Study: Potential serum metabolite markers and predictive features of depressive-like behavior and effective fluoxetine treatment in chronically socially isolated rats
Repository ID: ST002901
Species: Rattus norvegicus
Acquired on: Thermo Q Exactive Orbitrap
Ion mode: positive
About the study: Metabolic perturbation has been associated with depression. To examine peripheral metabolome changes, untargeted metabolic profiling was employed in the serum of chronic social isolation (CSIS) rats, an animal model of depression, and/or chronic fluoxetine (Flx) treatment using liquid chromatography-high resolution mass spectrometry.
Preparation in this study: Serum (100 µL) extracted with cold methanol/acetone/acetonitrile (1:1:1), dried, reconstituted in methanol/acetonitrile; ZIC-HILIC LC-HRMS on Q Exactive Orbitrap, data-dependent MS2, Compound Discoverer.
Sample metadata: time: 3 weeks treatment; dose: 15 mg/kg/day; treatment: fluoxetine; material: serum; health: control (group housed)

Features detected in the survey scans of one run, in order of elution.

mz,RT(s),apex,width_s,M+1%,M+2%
209.0433,126,1.0e5,16,-,-
462.2895,126,1.0e5,13,-,-
182.0361,126,9.7e4,20,-,-
226.0618,126,8.0e4,20,-,-
179.0254,126,7.7e4,20,-,-
179.0534,126,7.3e4,13,-,-
451.2703,126,6.7e4,23,-,-
542.8216,126,6.6e4,30,-,-
141.0693,126,6.1e4,16,-,-
80.0494,126,6.1e4,59,-,-
207.0406,126,5.8e4,33,-,-
82.0415,126,5.5e4,106,-,-
256.2992,126,5.1e4,46,-,-
154.0729,126,4.8e4,20,-,-
672.3398,126,4.2e4,16,-,-
156.0804,126,3.8e4,29,-,-
222.1485,126,3.5e4,23,-,-
131.0811,126,2.9e4,39,-,-
162.0222,126,2.3e4,23,-,-
136.0615,129,4.1e5,16,-,-
170.0807,129,3.8e5,16,-,-
219.1736,129,3.4e5,16,-,-
447.1582,129,2.2e5,23,21,58
251.1019,129,1.7e5,16,-,-
285.0969,129,1.2e5,16,-,-
224.0457,129,1.1e5,23,-,-
224.1249,129,8.2e4,13,-,-
293.1042,129,8.0e4,20,-,-
224.1108,129,7.6e4,20,-,-
83.0689,129,6.3e4,43,-,-
77.0377,129,6.1e4,13,-,-
82.0525,129,6.0e4,56,-,-
137.0143,129,6.0e4,20,-,-
155.1175,129,4.5e4,13,-,-
230.2471,129,4.0e4,49,-,-
89.0376,129,3.6e4,20,-,-
221.1281,129,3.2e4,19,-,-
79.0289,132,3.0e5,193,-,-
430.1246,132,1.3e5,10,-,-
71.0127,132,3.3e4,106,-,-
311.0684,135,1.2e5,13,-,-
276.1220,135,1.0e5,10,-,-
83.0806,135,6.0e4,30,-,-
164.0371,135,4.9e4,23,-,-
564.3573,139,2.0e5,13,-,-
141.1019,139,1.3e5,13,-,-
226.1432,139,8.9e4,17,-,-
158.0808,139,7.0e4,26,-,-
368.4238,139,6.1e4,69,-,-
313.1747,139,5.9e4,10,-,-
176.0372,139,2.6e4,33,-,-
186.1122,139,2.1e4,20,-,-
160.0964,142,3.3e5,13,-,-
134.0809,142,3.2e5,10,-,-
123.0550,142,3.0e5,40,-,-
239.1481,142,1.5e5,13,-,-
256.1746,142,1.2e5,10,-,-
145.0967,142,7.2e4,30,-,-
244.1173,142,6.6e4,53,-,-
209.0915,142,6.4e4,27,-,-
454.2095,142,5.7e4,17,-,-
141.1131,142,5.2e4,37,-,-
633.2533,142,3.6e4,13,-,-
168.0648,142,2.5e4,13,-,-
326.3772,142,2.5e4,23,-,-
60.0809,142,2.4e4,40,-,-
250.0928,145,1.3e6,13,-,-
267.1154,145,7.1e5,13,11,-
231.1333,145,4.2e5,13,-,-
439.2766,145,1.7e5,13,-,-
198.0757,145,1.4e5,33,-,-
126.0217,145,9.1e4,10,-,-
125.0707,145,7.7e4,13,-,-
440.1937,145,6.0e4,10,-,-
269.1487,145,4.9e4,13,-,-
200.0914,145,3.6e4,30,-,-
137.0707,145,2.1e4,20,-,-
388.1324,145,2.0e4,23,-,-
146.0809,149,9.0e5,13,6,-
217.1178,149,6.5e5,13,-,-
110.0599,149,6.1e5,10,-,-
88.0391,149,6.0e5,27,-,-
261.1438,149,3.4e5,13,-,-
195.0761,149,1.4e5,13,-,-
157.0969,149,7.1e4,10,-,-
117.0737,149,7.0e4,36,-,-
112.0755,149,5.9e4,27,-,-
283.1260,149,5.6e4,17,-,-
169.0967,149,5.4e4,13,-,-
172.0964,149,3.8e4,17,-,-
356.3514,149,2.2e4,27,-,-
144.9819,152,1.0e6,30,-,-
104.1067,152,9.6e5,59,-,-
132.1017,152,6.6e5,27,-,-
74.0963,152,4.5e5,56,-,-
190.0164,152,4.4e5,10,-,-
130.0860,152,4.0e5,76,-,-
167.0733,152,2.7e5,17,-,-
264.1434,152,2.4e5,26,-,-
281.1488,152,2.0e5,13,-,-
207.0432,152,1.5e5,20,-,-
96.0441,152,1.1e5,13,-,-
182.9848,152,7.3e4,59,-,-
242.0751,152,6.1e4,30,-,-
615.4537,152,5.8e4,13,-,-
202.1070,152,5.7e4,13,-,-
226.1066,152,5.3e4,26,-,-
171.1376,152,5.2e4,37,-,-
338.3408,152,4.8e4,30,-,-
236.0582,152,4.2e4,20,-,-
81.0423,152,4.0e4,17,-,-
126.0547,152,4.0e4,26,-,-
168.1227,152,3.2e4,33,-,-
290.1226,152,3.0e4,17,-,-
278.1590,152,2.9e4,33,-,-
86.0233,152,2.6e4,27,-,-
294.2267,152,2.5e4,33,-,-
336.2523,152,2.3e4,23,-,-
127.0863,152,2.2e4,33,-,-
307.0738,155,3.2e5,13,-,-
250.1466,155,1.7e5,13,-,-
161.0918,155,1.5e5,10,-,-
267.0968,155,1.4e5,20,-,-
608.3838,155,1.3e5,17,-,-
168.0765,155,1.2e5,13,-,-
340.1569,155,7.3e4,20,-,-
229.1177,155,6.1e4,20,-,-
627.5331,155,5.0e4,33,39,-
245.1125,155,4.2e4,13,-,-
550.3418,155,4.1e4,13,-,-
126.0660,155,3.8e4,20,-,-
215.1023,155,2.4e4,26,-,-
260.1486,155,2.3e4,17,-,-
99.0632,155,2.1e4,33,-,-
251.1206,159,7.7e5,13,13,-
250.1279,159,1.1e5,20,-,-
206.1019,159,1.0e5,17,-,-
113.0344,159,9.6e4,17,-,-
626.4610,159,9.2e4,20,-,-
183.0761,159,4.8e4,23,-,-
85.0395,159,2.3e4,20,-,-
132.0475,162,4.2e5,13,-,-
108.0476,162,2.9e5,13,-,-
90.0370,162,2.7e5,13,-,-
172.0399,162,2.4e5,13,-,-
373.1337,162,1.4e5,13,-,-
405.3714,162,1.2e5,13,-,-
210.1484,162,9.8e4,20,-,-
212.1487,162,7.6e4,17,-,-
151.0576,162,7.0e4,10,-,-
375.1302,162,4.9e4,13,-,-
344.1804,162,4.1e4,13,-,-
97.0395,162,4.0e4,20,-,-
204.1226,162,3.9e4,17,-,-
129.0656,165,8.7e5,13,-,-
598.4299,165,3.3e5,13,35,-
127.0387,165,2.7e5,13,-,-
245.0945,165,2.6e5,13,-,-
255.1331,165,2.5e5,13,-,-
173.0845,165,2.3e5,16,-,-
144.0653,165,2.2e5,23,-,-
147.0550,165,2.2e5,13,-,-
124.0755,165,1.6e5,16,-,-
228.1952,165,1.5e5,33,-,-
402.1302,165,1.4e5,13,-,-
181.0967,165,1.3e5,13,-,-
288.0930,165,1.3e5,13,-,-
301.1749,165,7.8e4,13,-,-
384.3460,165,5.7e4,33,-,-
83.0689,165,5.4e4,16,-,-
142.0860,165,5.4e4,20,-,-
205.0603,165,5.3e4,20,-,-
81.0467,165,5.1e4,33,-,-
188.0914,165,5.0e4,26,-,-
123.0803,165,4.7e4,23,-,-
447.3820,165,4.6e4,33,-,-
267.1710,165,4.3e4,30,-,-
100.0391,165,4.3e4,103,-,-
81.0471,165,4.2e4,27,-,-
255.1120,165,4.0e4,20,-,-
227.1020,165,3.9e4,20,-,-
103.9550,165,3.2e4,30,-,-
136.0754,165,3.2e4,23,-,-
290.1588,165,2.7e4,30,-,-
249.1146,165,2.3e4,13,-,-
92.0367,165,2.2e4,27,-,-
230.1381,165,2.2e4,27,-,-
68.0495,165,2.1e4,33,-,-
243.1333,165,2.1e4,23,-,-
420.3305,165,1.9e4,30,-,-
272.1482,165,1.9e4,27,-,-
400.1146,169,9.9e5,13,20,33
132.1016,169,8.0e5,85,-,-
118.0860,169,7.3e5,53,-,-
90.0548,169,5.2e5,75,-,-
522.5957,169,2.6e5,13,-,-
208.0964,169,2.4e5,20,-,-
152.0702,169,1.8e5,13,-,-
251.0841,169,1.7e5,10,-,-
204.0863,169,1.6e5,16,-,-
